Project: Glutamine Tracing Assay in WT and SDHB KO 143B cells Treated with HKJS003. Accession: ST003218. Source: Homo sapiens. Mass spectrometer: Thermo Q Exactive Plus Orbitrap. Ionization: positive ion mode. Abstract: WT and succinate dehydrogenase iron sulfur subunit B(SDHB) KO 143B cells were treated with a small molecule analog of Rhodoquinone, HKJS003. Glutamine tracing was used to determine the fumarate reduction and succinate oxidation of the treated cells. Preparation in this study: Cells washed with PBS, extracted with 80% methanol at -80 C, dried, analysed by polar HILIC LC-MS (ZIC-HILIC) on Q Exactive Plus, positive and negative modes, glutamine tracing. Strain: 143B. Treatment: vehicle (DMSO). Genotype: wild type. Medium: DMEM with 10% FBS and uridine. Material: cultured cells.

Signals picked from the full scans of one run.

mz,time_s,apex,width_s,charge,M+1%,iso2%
405.010,549,9.8e5,13,1,11,-
422.036,549,6.5e5,13,1,12,-
653.147,549,6.3e5,14,1,57,-
611.093,549,5.1e5,13,1,21,12
625.116,549,4.3e5,13,1,61,17
245.113,549,3.8e5,14,-,-,-
204.087,551,5.3e6,11,1,8,4
138.055,551,2.6e6,11,1,7,4
205.084,551,2.2e6,11,1,9,11
187.073,551,1.2e6,10,1,12,10
139.052,551,1.1e6,9,1,9,12
144.066,551,9.1e5,11,1,8,-
96.081,551,6.6e5,163,-,-,-
168.066,551,5.5e5,10,-,-,-
96.045,551,5.4e5,13,-,-,-
145.063,551,4.2e5,11,-,-,-
88.076,552,5.0e6,9,-,-,-
111.092,552,1.7e6,9,-,-,-
83.061,553,6.2e5,24,-,-,-
75.100,555,1.0e6,13,-,-,-
630.072,555,4.4e5,17,1,62,12
88.076,559,5.1e6,12,-,-,-
111.092,559,1.8e6,10,-,-,-
155.129,559,3.8e5,140,-,-,-
399.145,562,4.2e5,14,-,-,-
156.077,564,3.9e6,16,1,7,-
277.140,564,3.3e6,12,1,15,3
282.156,564,1.5e6,12,1,5,-
299.122,564,6.3e5,10,1,11,-
74.097,565,2.0e7,12,1,5,-
262.151,565,5.9e5,12,-,-,-
123.041,566,1.2e6,32,-,-,-
104.107,568,1.2e6,7,-,-,-
110.072,568,1.1e6,19,1,7,-
232.141,568,1.1e6,9,1,9,15
75.101,569,8.6e5,7,-,-,-
111.092,571,1.7e6,10,-,-,-
74.097,575,2.1e7,14,-,-,-
335.074,578,8.7e5,13,1,11,-
144.982,578,5.8e5,150,-,-,-
223.075,581,8.8e6,14,1,8,4
75.101,581,8.7e5,7,-,-,-
224.072,581,4.0e5,13,-,-,-
245.057,582,6.6e5,17,1,8,-
320.021,582,6.2e5,17,-,-,-
278.994,582,6.1e5,16,-,-,-
88.022,582,5.1e5,16,-,-,-
134.027,582,3.8e5,13,-,-,-
104.107,587,5.1e6,17,-,-,-
104.107,592,7.9e6,6,-,-,-
88.076,592,5.2e6,39,-,-,-
111.092,594,1.9e6,26,-,-,-
72.081,594,1.1e6,53,-,-,-
508.003,595,3.4e6,14,1,18,4
529.970,595,5.2e5,14,1,35,24
570.999,597,4.2e5,14,1,30,23
104.107,600,1.2e7,7,-,-,-
405.010,600,2.5e6,13,1,9,3
584.089,600,1.3e6,12,1,17,5
422.036,600,9.3e5,13,1,12,-
105.111,604,6.6e5,22,-,-,-
74.097,605,2.3e7,9,-,-,-
111.092,608,1.8e6,12,-,-,-
74.097,610,2.1e7,10,-,-,-
306.095,613,5.6e5,12,-,-,-
225.016,613,3.7e5,14,-,-,-
283.019,614,8.1e5,13,1,8,-
127.039,614,5.5e5,12,1,8,-
305.098,615,5.8e5,12,-,-,-
350.156,615,5.3e5,13,1,18,-
122.072,618,6.8e5,35,1,7,-
265.112,620,1.7e6,33,1,14,-
111.092,623,2.1e6,26,-,-,-
96.081,623,8.0e5,61,-,-,-
258.110,623,3.8e5,6,-,-,-
88.076,624,5.3e6,17,-,-,-
397.165,626,7.4e5,29,1,19,6
142.948,626,4.4e5,32,-,-,-
88.076,629,5.3e6,16,-,-,-
90.092,629,1.4e6,38,-,-,-
74.097,630,2.2e7,28,-,-,-
203.150,631,1.5e6,17,1,10,-
242.642,636,9.1e5,13,2,20,-
96.081,642,7.1e5,20,-,-,-
619.174,649,5.8e5,10,1,39,11
618.177,649,5.4e5,12,-,-,-
613.160,649,4.8e5,13,1,56,24
249.072,653,5.3e5,12,1,10,-
88.076,655,5.1e6,6,-,-,-
484.976,656,9.2e5,16,1,13,-
502.003,656,5.9e5,16,1,10,-
74.097,659,2.1e7,6,-,-,-
90.092,660,1.4e6,10,-,-,-
72.081,662,1.2e6,67,-,-,-
74.097,671,2.3e7,6,-,-,-
88.076,672,5.5e6,27,-,-,-
83.061,676,6.3e5,172,1,6,-
189.160,678,1.4e6,16,1,10,-
70.066,682,3.9e5,264,-,-,-
88.076,684,5.4e6,6,-,-,-
133.097,684,1.3e6,17,1,6,-
115.087,684,4.3e5,22,-,-,-
116.071,685,1.6e6,20,1,6,-
88.076,689,5.4e6,10,-,-,-
90.092,691,1.5e6,29,-,-,-
104.107,691,5.4e5,6,-,-,-
96.081,692,8.1e5,43,-,-,-
88.076,698,5.7e6,13,-,-,-
372.035,698,4.9e5,52,-,-,-
144.102,701,7.4e5,22,1,10,-
161.129,702,1.6e6,17,1,9,-
369.250,702,5.4e5,20,1,19,-
74.097,704,2.3e7,10,-,-,-
90.092,705,2.1e6,74,-,-,-
340.285,723,3.9e5,13,-,-,-
96.081,724,8.1e5,38,-,-,-
74.097,725,2.6e7,23,1,5,-
74.097,730,2.5e7,6,1,5,-
111.092,730,2.2e6,95,-,-,-
137.071,731,1.2e6,6,-,-,-
84.081,731,5.4e5,9,-,-,-
74.097,733,2.5e7,6,-,-,-
111.092,737,2.0e6,6,-,-,-
98.097,737,5.0e5,225,-,-,-
96.081,740,7.9e5,25,-,-,-
75.100,741,1.1e6,6,-,-,-
88.076,743,5.2e6,12,-,-,-
147.113,746,1.2e7,19,1,0,-
130.087,746,8.0e6,19,1,7,-
84.081,746,3.3e6,17,1,6,-
111.092,746,2.2e6,17,-,-,-
75.100,746,1.2e6,9,-,-,-
129.103,746,4.9e5,20,-,-,-
218.186,746,4.2e5,33,-,-,-
191.077,746,4.1e5,20,-,-,-
148.116,747,8.3e5,19,1,7,-
191.103,747,7.0e5,20,1,7,-
88.076,750,6.1e6,25,-,-,-
344.059,750,8.7e5,13,1,14,-
322.077,751,1.3e6,12,1,10,-
246.181,753,1.9e6,16,1,12,-
75.100,759,1.3e6,30,-,-,-
83.061,759,5.5e5,22,-,-,-
137.065,759,5.1e5,16,-,-,-
72.081,760,1.5e6,103,-,-,-
137.077,760,5.5e5,24,-,-,-
138.068,762,4.8e5,17,1,7,-
137.071,763,6.8e7,26,1,8,-
74.097,763,2.6e7,10,-,-,-
104.107,766,6.4e5,6,-,-,-
137.066,767,4.5e5,23,-,-,-
74.097,769,2.7e7,9,-,-,-
88.076,769,5.9e6,16,-,-,-
138.068,769,4.4e5,10,-,-,-
175.119,776,2.4e7,22,1,7,-
88.076,776,5.7e6,7,-,-,-
197.101,776,6.8e5,23,1,9,-
75.100,780,1.2e6,7,-,-,-
111.092,783,2.2e6,22,-,-,-
88.076,787,6.2e6,17,-,-,-
74.097,793,2.6e7,6,-,-,-
88.076,796,5.7e6,4,-,-,-
88.076,800,6.1e6,9,-,-,-
96.081,800,9.1e5,25,-,-,-
111.092,802,2.1e6,9,-,-,-
74.097,821,2.6e7,30,-,-,-
88.076,821,5.8e6,6,-,-,-
123.041,821,1.6e6,165,-,-,-
90.092,831,1.8e6,66,-,-,-
83.061,831,6.0e5,72,-,-,-
151.035,831,4.3e5,49,-,-,-
74.097,832,2.8e7,10,-,-,-
88.076,832,6.4e6,14,-,-,-
116.107,834,5.9e5,290,-,-,-
104.107,839,4.4e5,4,-,-,-
72.081,842,1.7e6,81,-,-,-
74.097,848,2.6e7,12,-,-,-
123.056,850,4.4e5,72,-,-,-
96.081,854,8.7e5,6,-,-,-
88.076,858,6.3e6,22,-,-,-
74.097,860,2.7e7,13,-,-,-
111.092,860,2.2e6,52,-,-,-
96.081,860,8.6e5,7,-,-,-
88.076,866,6.7e6,10,-,-,-
123.041,874,1.6e6,74,-,-,-
74.097,876,2.7e7,23,-,-,-
151.035,883,4.4e5,75,-,-,-
88.076,905,6.1e6,6,-,-,-
74.097,910,2.9e7,27,1,0,-
88.076,910,6.8e6,10,-,-,-
111.092,910,2.1e6,58,-,-,-
72.081,910,1.8e6,75,-,-,-
158.165,910,9.8e5,69,-,-,-
96.081,912,9.9e5,14,-,-,-
90.092,916,1.8e6,85,-,-,-
151.035,928,4.0e5,32,-,-,-
74.097,931,2.6e7,10,-,-,-
90.092,941,2.0e6,48,-,-,-
75.100,941,1.5e6,39,-,-,-
88.076,942,6.3e6,6,-,-,-
74.097,945,2.6e7,14,-,-,-
88.076,946,7.2e6,12,-,-,-
74.097,961,2.9e7,22,-,-,-
96.081,964,8.9e5,46,-,-,-
96.081,971,9.4e5,7,-,-,-
74.097,975,3.1e7,10,1,0,-
88.076,975,7.4e6,35,-,-,-
131.163,975,1.7e6,116,-,-,-
